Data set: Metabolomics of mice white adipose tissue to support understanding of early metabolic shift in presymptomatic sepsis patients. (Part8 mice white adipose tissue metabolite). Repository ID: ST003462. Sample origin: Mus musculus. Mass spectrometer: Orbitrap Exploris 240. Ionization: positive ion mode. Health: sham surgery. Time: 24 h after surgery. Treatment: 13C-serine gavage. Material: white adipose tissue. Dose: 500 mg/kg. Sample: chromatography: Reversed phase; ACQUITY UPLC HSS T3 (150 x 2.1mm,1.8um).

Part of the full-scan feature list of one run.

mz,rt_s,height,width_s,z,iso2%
249.127,335,1.2e5,3,-,-
384.772,336,7.4e5,3,2,-
256.850,336,1.8e5,3,-,-
178.053,336,1.2e5,3,-,-
305.087,336,1.1e5,3,-,-
129.055,336,1.0e5,3,-,-
138.091,336,7.0e4,7,-,-
487.294,336,6.9e4,3,-,-
300.217,337,5.1e5,3,-,-
221.170,337,4.3e5,3,-,-
441.332,337,7.1e4,3,-,-
97.076,337,3.1e5,47,-,-
222.149,337,2.5e5,5,1,-
359.104,337,1.2e5,3,-,-
264.159,338,1.2e5,3,-,-
467.348,338,1.1e5,3,-,-
605.955,338,1.1e5,5,3,-
234.177,338,1.0e5,2,-,-
223.144,338,8.7e4,3,-,-
263.889,339,1.3e5,64,-,-
136.112,339,9.1e4,11,-,-
295.129,339,1.6e5,3,-,-
253.118,339,9.1e4,3,-,-
176.092,339,7.7e4,3,-,-
282.883,339,7.0e4,40,-,-
180.102,340,9.4e4,7,-,-
144.102,340,8.0e4,7,-,-
159.065,340,7.8e4,3,-,-
177.112,341,6.4e5,3,1,-
217.105,341,6.3e5,3,1,-
107.070,341,3.3e5,5,-,-
281.150,341,1.9e5,3,-,-
127.075,341,1.7e5,3,-,-
398.141,341,1.7e5,3,-,-
212.149,341,1.6e5,3,-,-
241.215,341,2.6e5,3,-,-
219.134,341,2.3e5,3,-,-
137.046,341,8.1e4,10,-,-
377.146,342,3.2e5,3,-,-
494.261,342,2.1e5,3,-,-
